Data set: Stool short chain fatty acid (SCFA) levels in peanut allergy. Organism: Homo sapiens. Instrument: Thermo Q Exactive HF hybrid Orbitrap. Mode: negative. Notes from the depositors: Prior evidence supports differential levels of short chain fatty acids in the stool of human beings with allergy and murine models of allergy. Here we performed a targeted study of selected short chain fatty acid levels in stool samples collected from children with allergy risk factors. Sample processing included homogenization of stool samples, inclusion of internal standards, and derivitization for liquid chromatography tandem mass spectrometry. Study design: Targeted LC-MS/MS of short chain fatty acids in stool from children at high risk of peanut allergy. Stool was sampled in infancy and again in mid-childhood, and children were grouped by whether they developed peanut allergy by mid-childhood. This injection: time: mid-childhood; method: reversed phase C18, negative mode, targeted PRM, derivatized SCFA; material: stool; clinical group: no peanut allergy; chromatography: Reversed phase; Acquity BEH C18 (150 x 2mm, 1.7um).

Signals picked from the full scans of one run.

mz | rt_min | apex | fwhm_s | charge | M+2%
180.8123 | 6.93 | 1.0e4 | 2 | - | -
187.0067 | 6.93 | 9.8e3 | 22 | - | -
276.0606 | 6.94 | 2.7e4 | 4 | - | -
477.0969 | 6.94 | 2.3e4 | 3 | - | -
162.8385 | 6.94 | 1.8e4 | 29 | - | -
178.9933 | 6.94 | 1.6e4 | 92 | - | -
453.1306 | 6.94 | 1.5e4 | 3 | - | -
165.0663 | 6.94 | 1.5e4 | 3 | - | -
301.9188 | 6.94 | 1.5e4 | 67 | - | -
314.9931 | 6.94 | 1.4e4 | 4 | - | -
193.9319 | 6.94 | 1.1e4 | 66 | - | -
298.1049 | 6.94 | 1.0e4 | 3 | - | -
362.9418 | 6.94 | 1.0e4 | 15 | - | -
152.9777 | 6.94 | 9.4e3 | 24 | - | -
176.9517 | 6.94 | 8.1e3 | 2 | - | -
165.8938 | 6.94 | 2.2e4 | 49 | - | -
240.9289 | 6.94 | 1.8e4 | 66 | - | -
218.3210 | 6.94 | 1.6e4 | 1 | - | -
324.8593 | 6.94 | 1.1e4 | 40 | - | -
300.9028 | 6.94 | 1.4e4 | 67 | - | -
307.9697 | 6.94 | 1.2e4 | 3 | - | -
215.1046 | 6.94 | 1.2e4 | 1 | - | -
226.9277 | 6.94 | 1.2e4 | 16 | - | -
311.8341 | 6.94 | 1.1e4 | 33 | - | -
172.9291 | 6.94 | 9.0e3 | 5 | - | -
472.0654 | 6.94 | 7.8e3 | 2 | - | -
306.0408 | 6.95 | 2.1e4 | 3 | - | -
233.9469 | 6.95 | 1.6e4 | 7 | - | -
186.9292 | 6.95 | 1.5e4 | 22 | - | -
198.5299 | 6.95 | 1.1e4 | 1 | - | -
150.9341 | 6.95 | 9.5e3 | 3 | - | -
164.0347 | 6.95 | 8.5e3 | 8 | - | -
308.9593 | 6.95 | 1.9e4 | 3 | - | -
232.9353 | 6.95 | 1.6e4 | 66 | - | -
273.9189 | 6.95 | 1.6e4 | 64 | - | -
265.8904 | 6.95 | 1.5e4 | 66 | - | -
219.8626 | 6.95 | 1.3e4 | 65 | - | -
334.9353 | 6.95 | 1.3e4 | 2 | - | -
443.8663 | 6.95 | 1.1e4 | 57 | - | -
203.2176 | 6.95 | 1.1e4 | 1 | - | -
222.8993 | 6.95 | 6.7e3 | 13 | - | -
314.8747 | 6.95 | 6.1e3 | 14 | - | -
191.9305 | 6.95 | 5.8e3 | 2 | - | -
188.8873 | 6.96 | 2.0e4 | 65 | - | -
332.9383 | 6.96 | 1.8e4 | 3 | - | -
203.8443 | 6.96 | 1.5e4 | 29 | - | -
356.8313 | 6.96 | 1.3e4 | 64 | - | -
343.9067 | 6.96 | 1.3e4 | 42 | - | -
154.9955 | 6.96 | 1.3e4 | 53 | - | -
275.9066 | 6.96 | 1.0e4 | 64 | - | -
168.9805 | 6.96 | 9.1e3 | 8 | - | -
295.8822 | 6.96 | 8.8e3 | 2 | - | -
253.0309 | 6.96 | 7.6e3 | 4 | - | -
352.8728 | 6.96 | 7.6e3 | 63 | - | -
159.1020 | 6.96 | 6.8e3 | 12 | - | -
237.8977 | 6.96 | 5.6e3 | 12 | - | -
287.9062 | 6.96 | 1.2e4 | 48 | - | -
309.8707 | 6.96 | 9.9e3 | 21 | - | -
185.0816 | 6.96 | 9.3e3 | 7 | - | -
309.8802 | 6.96 | 9.1e3 | 10 | - | -
263.8899 | 6.96 | 6.5e3 | 18 | - | -
221.0243 | 6.96 | 6.0e3 | 2 | - | -
218.8538 | 6.96 | 5.9e3 | 2 | - | -
157.0864 | 6.96 | 5.8e3 | 11 | - | -
184.8950 | 6.97 | 9.9e3 | 50 | - | -
175.9682 | 6.97 | 9.2e3 | 54 | - | -
262.8517 | 6.97 | 8.5e3 | 64 | - | -
261.8929 | 6.97 | 8.4e3 | 14 | - | -
182.9769 | 6.97 | 8.0e3 | 24 | - | -
190.9929 | 6.97 | 5.9e3 | 7 | - | -
181.9373 | 6.97 | 5.8e3 | 4 | - | -
231.1239 | 6.97 | 5.4e3 | 2 | - | -
235.0037 | 6.97 | 7.6e3 | 23 | - | -
160.9821 | 6.97 | 7.5e3 | 3 | - | -
155.8650 | 6.98 | 7.8e3 | 34 | - | -
196.9409 | 6.98 | 7.1e3 | 8 | - | -
184.8969 | 6.98 | 6.3e3 | 5 | - | -
287.0166 | 6.98 | 5.6e3 | 3 | - | -
208.9608 | 6.98 | 5.5e3 | 3 | - | -
158.0816 | 6.98 | 8.2e3 | 39 | - | -
259.8564 | 6.98 | 7.2e3 | 22 | - | -
218.9634 | 6.98 | 6.7e3 | 46 | - | -
226.9180 | 6.99 | 1.4e4 | 58 | - | -
189.8704 | 6.99 | 9.8e3 | 6 | - | -
354.1507 | 6.99 | 8.6e3 | 2 | - | -
254.8925 | 6.99 | 7.8e3 | 21 | - | -
373.0115 | 6.99 | 5.9e3 | 9 | - | -
256.8900 | 6.99 | 5.8e3 | 10 | - | -
309.8570 | 7.00 | 1.2e4 | 65 | - | -
240.9111 | 7.00 | 7.1e3 | 58 | - | -
177.8443 | 7.00 | 5.6e3 | 13 | - | -
265.9111 | 7.00 | 2.1e4 | 66 | - | -
216.9372 | 7.00 | 1.2e4 | 65 | - | -
436.8782 | 7.00 | 5.8e3 | 6 | - | -
213.0557 | 7.01 | 2.6e4 | 4 | - | -
280.0945 | 7.01 | 1.5e4 | 3 | - | -
272.9810 | 7.01 | 7.0e3 | 37 | - | -
213.8731 | 7.02 | 7.7e3 | 57 | - | -
252.9945 | 7.02 | 6.6e3 | 6 | - | -
218.9879 | 7.02 | 1.2e4 | 5 | - | -
195.0248 | 7.02 | 7.2e3 | 7 | - | -
164.8356 | 7.03 | 5.5e3 | 3 | - | -
399.9208 | 7.03 | 7.3e3 | 34 | - | -
373.0728 | 7.03 | 5.8e3 | 6 | - | -
295.8823 | 7.04 | 6.9e3 | 12 | - | -
466.1631 | 7.04 | 5.9e3 | 2 | - | -
341.0898 | 7.05 | 2.8e4 | 3 | 1 | -
235.8616 | 7.05 | 1.6e4 | 3 | - | -
166.9263 | 7.05 | 1.1e4 | 21 | - | -
167.0709 | 7.05 | 6.1e3 | 6 | - | -
159.8862 | 7.05 | 5.7e3 | 3 | - | -
327.8600 | 7.06 | 5.7e3 | 7 | - | -
197.9630 | 7.06 | 2.6e4 | 67 | - | -
267.9093 | 7.07 | 1.1e4 | 34 | - | -
226.8979 | 7.07 | 6.2e3 | 7 | - | -
160.9149 | 7.07 | 5.5e3 | 8 | - | -
154.8978 | 7.07 | 7.6e3 | 44 | - | -
195.9069 | 7.07 | 5.7e3 | 1 | - | -
173.8287 | 7.08 | 2.6e4 | 62 | - | -
160.9822 | 7.08 | 6.7e3 | 9 | - | -
355.8628 | 7.08 | 6.2e3 | 8 | - | -
156.9152 | 7.08 | 5.7e3 | 6 | - | -
175.8868 | 7.08 | 5.5e3 | 4 | - | -
235.9907 | 7.08 | 1.7e4 | 4 | - | -
186.8877 | 7.08 | 9.9e3 | 61 | - | -
174.9973 | 7.08 | 7.4e3 | 5 | - | -
269.1038 | 7.08 | 5.5e3 | 5 | - | -
245.9891 | 7.08 | 5.5e3 | 14 | - | -
223.0285 | 7.09 | 1.0e4 | 3 | - | -
305.9184 | 7.09 | 6.5e3 | 12 | - | -
199.0022 | 7.09 | 6.2e3 | 8 | - | -
241.0391 | 7.09 | 1.5e4 | 3 | - | -
256.8468 | 7.10 | 6.1e3 | 13 | - | -
190.9470 | 7.10 | 5.5e3 | 8 | - | -
177.8651 | 7.10 | 6.5e3 | 6 | - | -
190.9933 | 7.11 | 5.7e3 | 6 | - | -
230.9002 | 7.11 | 5.6e3 | 11 | - | -
288.9011 | 7.11 | 5.8e3 | 6 | - | -
285.0173 | 7.11 | 5.4e3 | 3 | - | -
257.0258 | 7.12 | 1.5e4 | 62 | - | -
433.8723 | 7.12 | 7.3e3 | 60 | - | -
247.9240 | 7.12 | 1.3e4 | 65 | - | -
235.9904 | 7.13 | 1.7e4 | 6 | - | -
287.9132 | 7.13 | 5.8e3 | 4 | - | -
207.9842 | 7.13 | 7.2e3 | 6 | - | -
396.1801 | 7.14 | 8.0e3 | 8 | - | -
174.9969 | 7.14 | 7.6e3 | 8 | - | -
236.8780 | 7.14 | 5.7e3 | 5 | - | -
362.1479 | 7.14 | 1.7e4 | 3 | - | -
234.9344 | 7.14 | 8.6e3 | 64 | - | -
325.8628 | 7.15 | 1.3e4 | 65 | - | -
153.8679 | 7.15 | 1.0e4 | 64 | - | -
179.0346 | 7.15 | 5.8e3 | 19 | - | -
195.0247 | 7.15 | 7.3e3 | 49 | - | -
252.9944 | 7.15 | 5.6e3 | 6 | - | -
208.8372 | 7.15 | 5.5e3 | 12 | - | -
318.8756 | 7.16 | 5.6e3 | 11 | - | -
235.8638 | 7.17 | 1.2e4 | 3 | - | -
241.1580 | 7.17 | 8.2e3 | 2 | - | -
307.8912 | 7.17 | 9.2e3 | 18 | - | -
180.0410 | 7.18 | 2.6e4 | 3 | - | -
439.0670 | 7.18 | 1.2e4 | 3 | - | -
265.0310 | 7.18 | 6.4e3 | 28 | - | -
229.9374 | 7.18 | 6.4e3 | 20 | - | -
168.9056 | 7.18 | 6.3e3 | 16 | - | -
221.0243 | 7.18 | 6.0e3 | 14 | - | -
159.8862 | 7.18 | 5.7e3 | 10 | - | -
477.0650 | 7.18 | 1.7e4 | 3 | - | -
243.0098 | 7.18 | 8.4e3 | 28 | - | -
401.0457 | 7.18 | 6.8e3 | 3 | - | -
486.0127 | 7.19 | 1.5e4 | 3 | - | -
439.0576 | 7.19 | 1.5e4 | 4 | - | -
191.0195 | 7.19 | 1.0e4 | 66 | - | -
471.0480 | 7.19 | 9.4e3 | 3 | - | -
441.0153 | 7.19 | 6.1e3 | 3 | - | -
195.9245 | 7.19 | 5.7e3 | 9 | - | -
445.0543 | 7.19 | 1.4e4 | 3 | - | -
236.7590 | 7.19 | 7.9e3 | 17 | - | -
153.0162 | 7.19 | 6.2e3 | 16 | - | -
467.0361 | 7.19 | 6.0e3 | 2 | - | -
194.9056 | 7.20 | 9.8e3 | 62 | - | -
156.9246 | 7.20 | 5.6e3 | 3 | - | -
399.0486 | 7.20 | 1.9e4 | 3 | - | -
174.9967 | 7.20 | 7.8e3 | 10 | - | -
426.0679 | 7.20 | 6.8e3 | 3 | - | -
155.0119 | 7.20 | 6.7e3 | 10 | - | -
219.8454 | 7.21 | 8.8e3 | 63 | - | -
164.0347 | 7.21 | 7.0e3 | 47 | - | -
488.8298 | 7.21 | 6.8e3 | 22 | - | -
150.9338 | 7.21 | 5.7e3 | 3 | - | -
267.8874 | 7.21 | 5.7e3 | 20 | - | -
162.9982 | 7.21 | 7.3e3 | 50 | - | -
184.8968 | 7.21 | 5.7e3 | 6 | - | -
172.8297 | 7.22 | 1.1e4 | 64 | - | -
231.0088 | 7.22 | 5.5e3 | 4 | - | -
170.8327 | 7.23 | 1.9e4 | 63 | - | -
322.8874 | 7.23 | 7.9e3 | 64 | - | -
287.9133 | 7.23 | 5.6e3 | 7 | - | -
409.1779 | 7.23 | 2.6e4 | 3 | 1 | -
218.9824 | 7.23 | 5.9e3 | 9 | - | -
